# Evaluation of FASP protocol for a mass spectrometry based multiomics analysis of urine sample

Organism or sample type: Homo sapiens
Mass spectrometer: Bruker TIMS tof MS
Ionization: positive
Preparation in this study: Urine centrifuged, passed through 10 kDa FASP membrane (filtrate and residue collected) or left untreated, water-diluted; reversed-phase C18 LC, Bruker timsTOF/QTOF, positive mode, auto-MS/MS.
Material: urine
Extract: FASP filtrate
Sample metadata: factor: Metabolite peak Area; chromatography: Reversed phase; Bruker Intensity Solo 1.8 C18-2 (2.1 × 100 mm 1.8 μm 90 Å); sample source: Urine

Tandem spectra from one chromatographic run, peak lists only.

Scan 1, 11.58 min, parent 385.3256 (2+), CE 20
44.0120(100) | 48.8126(17)
52.7293(17) | 53.0367(17)
61.1857(17) | 93.1080(17)
94.1910(17) | 120.1646(17)
153.2910(17) | 174.1308(79)
200.8607(67) | 208.1385(67)
222.0143(79) | 227.1422(88)
227.1743(31) | 238.1013(50)
245.1987(52) | 250.2471(92)
255.6822(17) | 258.7271(17)
278.5126(17) | 305.2060(85)
307.1634(25) | 309.2087(81)
310.9555(17) | 314.2153(90)
349.9322(17) | 368.1833(63)

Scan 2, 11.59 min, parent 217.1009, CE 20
41.0421(100) | 55.9333(48)
70.9563(51)

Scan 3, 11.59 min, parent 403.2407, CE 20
69.0693(38) | 86.0929(21)
91.9077(6) | 133.8882(6)
177.0668(27) | 191.1787(16)
192.0126(24) | 193.0487(18)
247.1669(25) | 248.0922(43)
253.8809(6) | 265.0502(6)
279.2843(6) | 298.1687(6)
319.0639(38) | 326.8802(6)
330.1562(6) | 339.1990(6)
366.1454(6) | 403.2439(100)

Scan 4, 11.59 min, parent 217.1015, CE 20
59.0483(100) | 70.9919(14)
72.9976(14) | 120.9568(62)
147.0585(14) | 149.9867(62)
161.0938(67) | 217.1029(54)

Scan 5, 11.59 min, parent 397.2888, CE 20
40.0254(55) | 43.0538(44)
45.0332(89) | 45.0397(82)
46.0363(37) | 57.0679(100)
61.0382(55) | 113.0581(14)
119.0471(26) | 119.0851(49)
119.0996(12) | 121.0636(33)
135.1129(38) | 180.1362(46)
180.9699(49) | 184.0687(46)
203.1838(50) | 255.0288(46)
259.1675(22) | 271.1518(75)
290.2167(29) | 297.9272(9)
323.1658(37) | 330.6877(9)
373.2289(9) | 382.2523(9)

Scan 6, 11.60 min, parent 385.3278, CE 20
90.9549(7) | 95.1232(18)
104.9841(24) | 107.8804(7)
108.9409(7) | 124.9970(25)
153.0338(30) | 155.0278(7)
155.0821(33) | 169.9663(7)
184.0708(100) | 189.1265(52)
207.0067(10) | 219.1271(7)
220.1749(33) | 225.1096(7)
227.1780(24) | 229.8268(7)
237.0397(35) | 258.9345(7)
262.1486(37) | 264.2650(64)
269.1912(31) | 284.1435(7)
296.1428(27) | 310.1562(13)
334.3390(7) | 340.3541(27)

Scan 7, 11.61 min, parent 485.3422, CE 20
45.0336(100) | 108.9802(12)
121.0626(84) | 122.0676(79)
127.0929(53) | 133.0839(79)
133.0955(13) | 134.0883(53)
134.8209(12) | 147.0786(20)
151.0752(57) | 200.0549(12)
220.1352(45) | 224.1490(36)
243.8986(12) | 275.7078(12)
289.0981(12) | 295.0186(67)
362.2006(85) | 374.2194(12)
406.4637(12) | 414.7635(12)
426.8156(49) | 433.4384(12)
439.7108(12) | 444.4696(12)
464.1530(37)

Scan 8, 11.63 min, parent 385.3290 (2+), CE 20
41.0387(47) | 42.6370(8)
79.2159(8) | 85.1012(60)
121.1002(58) | 122.7698(8)
127.1002(8) | 135.0767(100)
159.9628(8) | 184.0721(41)
199.5684(8) | 199.8060(8)
203.1396(37) | 211.4389(8)
214.5953(8) | 217.0843(32)
227.1280(27) | 250.2448(31)
264.1736(43) | 265.2696(95)
340.3526(24) | 346.6996(8)
354.8772(8) | 362.4196(8)
405.0138(8) | 424.4348(8)
430.3064(49) | 608.2980(9)

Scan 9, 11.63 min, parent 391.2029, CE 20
43.0541(100) | 94.0507(9)
117.0119(9) | 135.0798(45)
147.0775(22) | 155.8469(9)
159.0633(33) | 166.1075(9)
167.8216(9) | 174.9363(9)
184.0700(81) | 200.8204(9)
248.8176(9) | 250.2505(29)
262.2501(41) | 293.1015(33)
331.1079(10) | 354.2172(9)
365.2019(40) | 391.2055(35)

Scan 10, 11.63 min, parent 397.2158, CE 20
41.0382(55) | 43.0539(63)
43.0629(10) | 45.0326(100)
46.0356(19) | 55.0530(16)
57.0686(43) | 58.0719(16)
61.0393(32) | 69.0683(59)
81.0686(15) | 83.0478(26)
89.0594(11) | 91.0537(16)
123.1255(13) | 125.1254(11)
127.1104(14) | 136.1180(12)
147.1139(29) | 165.0944(21)
184.0727(14) | 203.1786(20)
227.1778(10) | 251.1764(18)
264.3882(12) | 277.0065(13)
379.2076(10) | 379.2805(8)

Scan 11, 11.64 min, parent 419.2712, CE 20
61.0383(39) | 67.0525(17)
108.0441(17) | 119.8581(3)
134.1104(15) | 141.0896(19)
142.0135(3) | 142.0752(15)
147.1153(12) | 147.9748(3)
199.0467(24) | 229.7363(3)
243.1338(21) | 244.1728(13)
276.1177(8) | 277.0196(18)
279.2154(19) | 305.2472(9)
311.2867(8) | 321.1540(3)
340.1752(3) | 340.3839(3)
343.8848(16) | 383.1538(14)
419.2715(100)

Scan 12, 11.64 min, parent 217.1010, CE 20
60.9400(21) | 75.0163(21)
114.9802(100) | 162.0471(86)
197.9375(21) | 217.1028(79)
